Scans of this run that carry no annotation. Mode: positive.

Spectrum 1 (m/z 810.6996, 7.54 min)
{"mass": [792.6609, 791.6595, 751.5742, 751.5269, 669.5800, 648.6204, 647.6164, 630.6111, 629.6063, 628.6030, 627.5803, 627.5355, 612.5983, 611.5965, 605.5458, 266.2758, 265.2729, 264.2668, 263.2566, 262.2526, 184.0730],
 "relInt": [100, 3, 5, 11, 3, 5, 2, 31, 10, 4, 3, 8, 10, 3, 3, 2, 5, 7, 5, 5, 6]}

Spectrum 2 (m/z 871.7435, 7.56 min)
{"mass": [871.7342, 813.6859, 811.5506, 687.6314, 686.6148, 685.6330, 685.6097, 184.0740],
 "relInt": [14, 64, 2, 11, 100, 2, 3, 12]}

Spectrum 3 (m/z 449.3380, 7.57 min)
{"mass": [449.3426, 59.0621],
 "relInt": [100, 43]}

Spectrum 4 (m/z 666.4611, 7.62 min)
{"mass": [666.4628, 664.3641, 649.5098, 648.6299, 630.6137, 610.4003, 609.3971, 609.3635, 608.4128, 554.3360, 553.3301, 552.3276, 551.3200, 498.2789, 497.2727, 496.2742, 495.2621, 442.2171, 441.2148, 441.1979, 440.2024, 439.2094, 385.1565, 385.1379, 384.1353, 328.0842, 300.2825, 282.2622],
 "relInt": [100, 2, 3, 8, 2, 28, 10, 1, 2, 21, 14, 3, 1, 17, 18, 9, 1, 3, 3, 3, 4, 1, 1, 1, 2, 1, 1, 1]}

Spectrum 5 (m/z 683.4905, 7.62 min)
{"mass": [683.4882, 666.4619, 665.4543, 610.4010, 609.3984, 554.3399, 553.3336, 498.2793, 497.2757, 496.2719, 441.2069],
 "relInt": [13, 100, 7, 22, 9, 10, 9, 7, 8, 2, 3]}

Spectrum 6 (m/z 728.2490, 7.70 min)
{"mass": [710.5298, 587.5408, 390.2755, 339.2879, 338.2059, 337.2729, 305.2851],
 "relInt": [3, 28, 57, 100, 6, 8, 3]}

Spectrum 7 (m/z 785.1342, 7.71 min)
{"mass": [643.5926, 642.5764, 623.6112, 622.6118, 621.6033, 620.6056, 606.6122, 605.6201, 605.6002, 604.5969, 603.5922, 602.5993, 602.5743, 592.6140, 592.5941, 591.6066, 357.3635, 283.2773, 282.2865, 266.2746, 265.2697, 264.2672, 253.2705, 252.2689],
 "relInt": [7, 2, 8, 42, 15, 4, 12, 2, 6, 100, 25, 3, 7, 4, 7, 2, 3, 3, 2, 11, 38, 37, 3, 6]}

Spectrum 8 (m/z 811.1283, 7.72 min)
{"mass": [811.1236, 792.6665, 782.6527, 752.6189, 751.6026, 751.5825, 751.5619, 649.6379, 648.6281, 647.6093, 632.6110, 631.6187, 630.6155, 629.6381, 629.6020, 628.6172, 628.5938, 627.6016, 627.5750, 620.5934, 618.6061, 604.6084, 602.5844, 590.5934, 284.2946, 283.2752, 266.2793, 265.2728, 264.2672, 254.2772, 253.2724, 252.2666, 184.0722],
 "relInt": [8, 4, 8, 3, 3, 7, 5, 5, 89, 3, 5, 12, 100, 2, 6, 3, 4, 3, 7, 7, 9, 3, 11, 4, 2, 2, 7, 16, 20, 3, 2, 2, 5]}

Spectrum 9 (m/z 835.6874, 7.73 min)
{"mass": [776.5926, 652.5993],
 "relInt": [100, 57]}

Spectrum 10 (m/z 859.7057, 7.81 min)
{"mass": [859.7161, 842.7007, 801.6767, 801.6262, 783.6749, 783.6307, 782.6545, 782.6349, 756.5952, 674.6152, 673.6426, 602.6046, 185.0738, 184.0721, 59.0635],
 "relInt": [100, 1, 17, 4, 4, 1, 3, 1, 1, 9, 1, 2, 1, 4, 1]}

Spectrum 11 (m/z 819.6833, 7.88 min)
{"mass": [802.6732, 784.6453, 761.6000, 640.6221, 634.5710, 622.6052, 356.3530, 284.2942, 187.0762, 186.0761, 185.0750, 184.0732],
 "relInt": [100, 2, 5, 96, 3, 54, 2, 3, 3, 10, 14, 36]}

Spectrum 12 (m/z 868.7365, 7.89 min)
{"mass": [868.7315, 865.9638, 810.6821, 792.6714, 648.6270, 630.6169, 612.6047, 264.2688, 184.0738, 59.0630],
 "relInt": [100, 1, 7, 25, 2, 10, 2, 3, 1, 2]}

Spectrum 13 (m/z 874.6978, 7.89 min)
{"mass": [816.6454, 689.6424, 184.0729],
 "relInt": [83, 100, 7]}

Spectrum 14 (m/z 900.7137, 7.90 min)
{"mass": [842.6605, 715.6580, 184.0733],
 "relInt": [100, 12, 8]}

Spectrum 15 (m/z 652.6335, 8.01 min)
{"mass": [652.6360, 634.6171, 616.6099, 616.5782, 604.5941, 575.5057, 547.4685, 407.3107, 381.2986, 379.2823, 355.2830, 286.2983, 285.2917, 284.2944, 282.2752, 264.2666, 252.2673, 59.0625],
 "relInt": [100, 91, 13, 3, 5, 7, 8, 5, 10, 10, 11, 2, 3, 3, 2, 15, 4, 3]}

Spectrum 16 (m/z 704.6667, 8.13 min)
{"mass": [704.6656, 646.6235, 628.6334, 628.6042, 563.5222, 449.3546, 264.2704, 262.2648, 184.0714, 59.0618],
 "relInt": [100, 1, 2, 4, 1, 1, 1, 1, 1, 11]}

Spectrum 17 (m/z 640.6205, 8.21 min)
{"mass": [640.6266, 623.5415, 623.3502, 623.3128, 622.6341, 622.6062, 605.5643, 605.5345, 604.6023, 604.5919, 586.6096, 355.2774, 343.3056, 342.3075, 340.2984, 339.2896, 339.2752, 338.2742, 337.2785, 318.3097, 318.2924, 300.2991, 300.2874, 282.2881, 282.2698, 266.2787, 264.2601],
 "relInt": [100, 6, 1, 6, 13, 42, 6, 17, 4, 4, 5, 2, 5, 8, 4, 1, 3, 6, 3, 1, 3, 1, 3, 4, 1, 2, 4]}

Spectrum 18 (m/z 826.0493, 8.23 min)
{"mass": [815.7272, 815.7010, 808.6702, 807.6901, 766.5964, 663.6471, 645.6393, 644.6302, 629.6332, 627.6297, 615.6191, 264.2694, 263.2531, 262.2510],
 "relInt": [3, 4, 3, 100, 4, 4, 43, 8, 2, 12, 2, 4, 8, 9]}

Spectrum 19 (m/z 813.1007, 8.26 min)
{"mass": [795.6907, 794.6857, 650.6396, 633.6384, 632.6321, 631.6175, 630.6216, 614.6246, 368.3911, 282.2811, 266.2747, 265.2707, 264.2682, 252.2681, 184.0711],
 "relInt": [8, 100, 35, 4, 83, 6, 4, 11, 2, 5, 3, 9, 36, 3, 3]}

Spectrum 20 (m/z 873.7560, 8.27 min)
{"mass": [815.7003, 688.6313, 184.0728],
 "relInt": [100, 7, 14]}

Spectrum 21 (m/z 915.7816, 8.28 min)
{"mass": [857.6840, 856.6882, 815.6952, 813.6949, 810.6987, 795.6857, 794.6904, 633.6436, 632.6396, 184.0721],
 "relInt": [100, 4, 6, 3, 6, 8, 7, 2, 3, 7]}

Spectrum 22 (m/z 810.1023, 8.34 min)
{"mass": [794.7170, 794.6858, 794.6653, 792.6979, 792.6575, 669.6111, 669.5854, 648.6376, 648.6125, 632.6691, 632.6533, 632.6147, 630.6599, 630.6226, 616.6429, 616.6271, 614.6519, 614.6234, 421.3943, 419.3524, 419.3354, 417.3535, 392.2923, 392.2778, 389.0486, 264.2706, 252.2734],
 "relInt": [35, 76, 12, 20, 24, 11, 4, 39, 4, 7, 13, 29, 11, 100, 11, 14, 7, 38, 6, 35, 9, 12, 13, 3, 3, 62, 11]}

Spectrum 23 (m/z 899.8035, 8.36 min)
{"mass": [899.7968, 841.7077, 839.7022, 812.6940, 794.6875, 780.6002, 714.6545, 656.6245, 650.6460, 650.6247, 632.6387, 264.2646, 88.1140],
 "relInt": [100, 2, 5, 18, 37, 1, 2, 1, 3, 1, 12, 3, 3]}

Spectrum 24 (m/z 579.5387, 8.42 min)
{"mass": [579.5336, 301.1415],
 "relInt": [100, 63]}

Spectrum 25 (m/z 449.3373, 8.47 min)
{"mass": [449.3348, 428.8385, 336.1888, 59.0632],
 "relInt": [100, 14, 3, 46]}

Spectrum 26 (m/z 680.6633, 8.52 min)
{"mass": [680.6591, 663.4525, 607.3909, 575.4987, 551.3264, 495.2602, 439.2030, 409.3318, 407.3149, 383.3139, 381.3035, 263.2349],
 "relInt": [7, 100, 31, 33, 21, 20, 5, 3, 29, 21, 3, 2]}

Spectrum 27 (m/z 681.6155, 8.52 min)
{"mass": [664.4531, 663.6447, 608.3910, 576.5037, 575.5012, 552.3358, 551.3259, 496.2741, 495.2711, 440.2141, 408.3166, 407.3126, 384.3188, 383.3183],
 "relInt": [100, 2, 27, 25, 4, 15, 4, 12, 6, 2, 17, 13, 13, 9]}

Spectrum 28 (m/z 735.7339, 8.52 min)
{"mass": [718.5331, 653.5604, 634.6581, 634.6420, 630.6201, 339.3245, 339.2860, 313.2733, 282.2824, 185.0909, 185.0764, 184.0722, 88.1178, 88.1096],
 "relInt": [98, 36, 16, 16, 50, 2, 87, 7, 72, 5, 15, 100, 4, 6]}

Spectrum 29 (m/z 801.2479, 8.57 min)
{"mass": [801.2487, 784.5238, 783.6532, 783.6255, 782.6767, 660.6243, 620.6201, 522.6221, 264.2618, 219.1743, 184.0761, 59.0701, 59.0626],
 "relInt": [100, 7, 17, 7, 12, 2, 6, 2, 3, 11, 21, 1, 5]}

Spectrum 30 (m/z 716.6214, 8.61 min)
{"mass": [716.6194, 699.6070, 699.5073, 681.5958, 601.5294, 395.3526, 361.2798, 341.2942, 341.2759, 339.2932, 280.2710, 280.2552],
 "relInt": [100, 22, 3, 11, 29, 12, 6, 8, 4, 6, 14, 5]}

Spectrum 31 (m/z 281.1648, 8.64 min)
{"mass": [281.1642, 207.0918, 206.0875, 205.0889, 151.0278, 150.0259, 149.0224, 123.0347, 122.0337, 121.0274],
 "relInt": [28, 18, 10, 3, 100, 84, 52, 3, 4, 5]}

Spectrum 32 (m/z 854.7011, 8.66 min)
{"mass": [854.6924, 838.6741, 837.5954, 836.6772, 795.6572, 795.6281, 795.5992, 795.5752, 713.6459, 692.6785, 674.6702, 671.6545, 671.6314, 671.5876, 656.6274, 649.6199, 184.0717],
 "relInt": [100, 1, 1, 1, 3, 2, 1, 1, 22, 2, 1, 1, 1, 2, 1, 1, 5]}

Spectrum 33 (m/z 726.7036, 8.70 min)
{"mass": [685.4864, 685.4340, 685.3995, 668.6530, 666.4794, 628.5452, 388.2662, 339.2842, 337.2751, 336.1369, 335.1349, 308.2928, 88.1118],
 "relInt": [10, 100, 24, 6, 6, 15, 10, 23, 4, 18, 4, 87, 12]}

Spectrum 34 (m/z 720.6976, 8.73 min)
{"mass": [720.6904, 718.2598, 703.6302, 703.6031, 703.5773, 685.6639, 685.6288, 685.6085, 685.5781, 605.5721, 605.5479, 605.5080, 601.5420, 601.5148, 579.5360, 449.3500, 442.2855, 423.3503, 421.3302, 419.3393, 418.3389, 417.3421, 344.3102, 343.3093, 342.3069, 341.3092, 340.2942, 339.2896, 313.1442, 308.3013, 282.2860, 263.2326, 184.0746, 123.1130, 81.0679],
 "relInt": [46, 5, 13, 20, 26, 5, 2, 5, 7, 21, 52, 3, 17, 89, 28, 4, 9, 100, 89, 16, 9, 9, 5, 9, 6, 9, 7, 2, 10, 3, 2, 8, 8, 3, 3]}

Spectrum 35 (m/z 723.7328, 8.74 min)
{"mass": [723.7327, 706.5056, 706.4579, 663.4545, 608.5578, 607.4036, 607.3678, 580.3556, 551.3314, 495.2841, 495.2625, 424.3455, 88.1117, 59.0620],
 "relInt": [17, 94, 2, 100, 12, 26, 9, 4, 25, 3, 6, 3, 3, 7]}

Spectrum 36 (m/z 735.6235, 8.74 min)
{"mass": [718.5252, 618.6481, 618.6183, 610.2495, 339.2847, 282.2764, 185.0746, 184.0737, 88.1103, 59.0644],
 "relInt": [42, 5, 7, 7, 22, 17, 19, 100, 3, 16]}

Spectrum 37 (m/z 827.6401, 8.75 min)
{"mass": [809.7057, 808.7144, 768.6000, 686.5956, 647.6500, 646.6663, 646.6320, 629.6685, 629.6420, 617.6515, 265.2674, 264.2695, 252.2658, 184.0703],
 "relInt": [100, 4, 4, 3, 32, 3, 7, 3, 10, 4, 4, 12, 3, 7]}

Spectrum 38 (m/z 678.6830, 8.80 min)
{"mass": [678.6780, 661.5826, 661.4552, 660.7073, 660.6586, 643.5914, 642.6540, 630.6487, 580.5377, 563.5657, 317.2436, 292.3031, 282.2769, 282.2675, 264.2702, 252.2628, 89.0656],
 "relInt": [21, 11, 11, 3, 100, 4, 26, 6, 4, 6, 3, 3, 3, 2, 33, 3, 3]}

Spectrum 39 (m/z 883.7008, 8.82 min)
{"mass": [883.6983, 874.7083, 873.7158, 872.7108, 835.6189, 711.6230, 689.6408, 184.0728],
 "relInt": [25, 2, 4, 100, 11, 6, 3, 8]}

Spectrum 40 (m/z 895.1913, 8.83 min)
{"mass": [895.1940, 836.6179, 835.6159, 712.6313, 711.6242, 690.6458, 689.6447, 467.2517, 146.9815],
 "relInt": [32, 21, 100, 15, 78, 5, 20, 3, 7]}

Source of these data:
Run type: pooled QC
Dataset: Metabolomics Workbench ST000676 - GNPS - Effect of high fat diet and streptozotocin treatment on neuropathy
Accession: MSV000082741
